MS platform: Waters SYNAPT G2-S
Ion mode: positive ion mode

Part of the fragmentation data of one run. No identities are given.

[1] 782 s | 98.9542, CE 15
74.671,1000

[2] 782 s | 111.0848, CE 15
57.927,390
73.930,266
100.949,656
111.084,1000

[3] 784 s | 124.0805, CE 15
96.049,109
98.070,109
124.080,1000
124.084,333

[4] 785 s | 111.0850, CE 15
55.038,259
63.897,235
73.065,224
80.957,836
87.997,624
92.013,247
100.949,271
106.119,388
109.135,600
111.086,1000

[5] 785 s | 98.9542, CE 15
64.262,842
82.935,710
90.319,1000

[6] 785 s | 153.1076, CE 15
80.006,509
93.037,679
109.070,679
113.955,447
114.093,1000
114.096,336
122.067,309
126.096,401
142.920,432
153.106,679

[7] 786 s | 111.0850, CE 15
96.950,366
98.953,1000
100.949,537

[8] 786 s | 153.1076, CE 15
70.058,434
72.074,808
72.932,242
73.071,283
109.069,222
113.086,222
113.959,586
126.099,444
128.055,1000
135.071,252

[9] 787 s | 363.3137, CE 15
66.989,511
87.006,469
133.824,688
153.118,480
167.007,532
248.882,480
279.206,490
281.236,605
347.161,646
349.287,1000

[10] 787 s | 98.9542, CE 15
66.673,1000

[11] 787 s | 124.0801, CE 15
84.929,147
97.068,441
106.040,274
124.080,1000

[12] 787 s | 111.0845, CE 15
83.928,160
84.937,146
96.047,301
98.952,114
111.086,1000

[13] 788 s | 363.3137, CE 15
89.051,1000
110.847,458
150.988,755
185.088,394
194.878,649
198.008,468
215.136,468
271.054,372
309.196,372
311.198,372

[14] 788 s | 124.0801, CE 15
83.051,956
84.074,1000

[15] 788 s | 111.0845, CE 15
84.936,710
98.953,1000
111.087,395

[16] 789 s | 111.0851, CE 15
61.013,346
62.078,279
81.981,729
83.095,358
95.053,457
98.956,370
99.942,346
100.952,1000
108.119,383
111.085,778

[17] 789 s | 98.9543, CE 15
67.790,315
86.082,1000

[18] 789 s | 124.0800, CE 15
111.084,1000

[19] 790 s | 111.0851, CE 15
80.989,1000
95.079,357
96.048,202
98.956,357
100.949,310
109.067,179

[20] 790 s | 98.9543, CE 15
63.645,1000

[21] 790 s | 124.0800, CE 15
107.051,351
108.058,1000
109.068,263
124.078,438

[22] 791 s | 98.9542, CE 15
53.900,250
54.955,564
55.957,338
56.915,235
67.095,1000
67.958,382
69.888,368
76.933,235
82.080,380
86.005,353

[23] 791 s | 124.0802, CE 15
88.929,198
99.368,186
124.080,1000

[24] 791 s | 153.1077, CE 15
95.055,407
96.046,427
98.064,1000
98.068,466
110.053,407
112.080,407
114.147,285
121.062,570
129.061,448
142.072,550

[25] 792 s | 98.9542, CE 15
75.525,675
87.588,1000

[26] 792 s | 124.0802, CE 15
84.074,320
109.066,356
124.080,1000

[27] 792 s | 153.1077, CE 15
72.073,1000
95.052,293
109.044,163
109.068,258
112.084,261
113.959,314
136.083,152
137.083,272
153.110,250

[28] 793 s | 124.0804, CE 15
81.928,681
84.058,1000
110.065,682

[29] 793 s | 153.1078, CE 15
71.914,1000
71.940,628
72.073,372
78.026,419
111.085,326
112.080,977
113.958,372
128.044,465
138.097,395
153.107,512

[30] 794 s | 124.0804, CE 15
80.040,277
107.053,261
124.084,1000

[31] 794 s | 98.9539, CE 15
59.073,1000

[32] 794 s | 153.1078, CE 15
67.035,235
72.074,1000
112.078,194
114.095,182
153.108,203

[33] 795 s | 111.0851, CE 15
52.011,373
70.060,836
98.955,284
100.947,492
111.085,1000

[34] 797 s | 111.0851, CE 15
72.930,514
78.920,406
95.948,648
96.947,567
97.963,514
98.956,1000

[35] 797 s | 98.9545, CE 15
50.159,993
66.897,1000

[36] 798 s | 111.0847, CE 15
70.057,316
89.063,211
93.037,297
94.887,846
97.052,423
99.942,528
111.085,1000

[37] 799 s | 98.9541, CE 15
78.093,1000

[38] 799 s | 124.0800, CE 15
98.956,126
109.070,166
124.082,1000

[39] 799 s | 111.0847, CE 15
72.434,415
96.059,780
111.084,1000

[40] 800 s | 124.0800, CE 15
81.036,839
84.074,1000
95.054,968
111.049,484
124.078,774

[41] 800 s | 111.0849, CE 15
82.017,689
87.999,1000
95.947,378
98.954,911

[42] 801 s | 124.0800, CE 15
107.049,1000
108.037,794

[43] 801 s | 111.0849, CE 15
70.057,445
84.938,405
95.052,838
96.049,1000
111.084,405

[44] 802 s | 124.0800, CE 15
93.198,1000
94.055,628
111.082,695

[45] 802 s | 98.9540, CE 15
56.832,1000

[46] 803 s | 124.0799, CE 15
81.040,1000
85.070,227
124.079,179

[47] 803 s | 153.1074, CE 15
70.057,424
80.043,249
84.072,227
95.054,271
97.960,139
98.067,344
110.064,168
111.074,329
126.097,1000
126.101,193

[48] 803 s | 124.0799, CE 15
122.603,333
123.083,404
123.117,281
124.080,1000

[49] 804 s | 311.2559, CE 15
111.967,264
133.097,112
147.071,220
187.107,212
223.135,180
230.128,356
240.217,328
256.123,128
277.898,124
311.253,1000

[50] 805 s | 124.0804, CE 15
68.044,1000
83.053,701
124.079,836

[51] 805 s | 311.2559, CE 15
108.073,145
135.031,145
166.074,303
176.054,172
176.071,109
214.104,249
215.126,172
225.085,262
265.103,122
311.255,1000

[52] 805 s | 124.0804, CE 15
85.069,912
95.053,912
107.053,735
110.077,1000

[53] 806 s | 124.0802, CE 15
70.059,156
82.036,293
85.057,220
124.080,1000

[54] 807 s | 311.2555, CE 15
135.059,500
144.049,345
163.882,405
174.074,393
185.043,381
200.855,750
230.081,1000
256.145,393
280.049,381
295.163,440

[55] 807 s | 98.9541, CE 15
62.180,625
82.908,1000

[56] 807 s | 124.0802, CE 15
83.052,814
119.311,326
124.080,1000

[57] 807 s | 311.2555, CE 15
115.047,600
124.867,600
133.057,889
176.089,600
202.984,600
267.051,666
268.209,1000
275.063,822
295.203,911
311.254,941

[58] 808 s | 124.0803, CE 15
58.368,368
107.053,1000

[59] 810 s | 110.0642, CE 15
68.043,450
96.051,1000
98.956,509
99.942,283

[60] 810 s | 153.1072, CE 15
84.048,833
97.071,242
109.069,273
112.078,707
112.081,719
113.957,1000
114.094,545
126.099,455
136.080,561
153.107,667
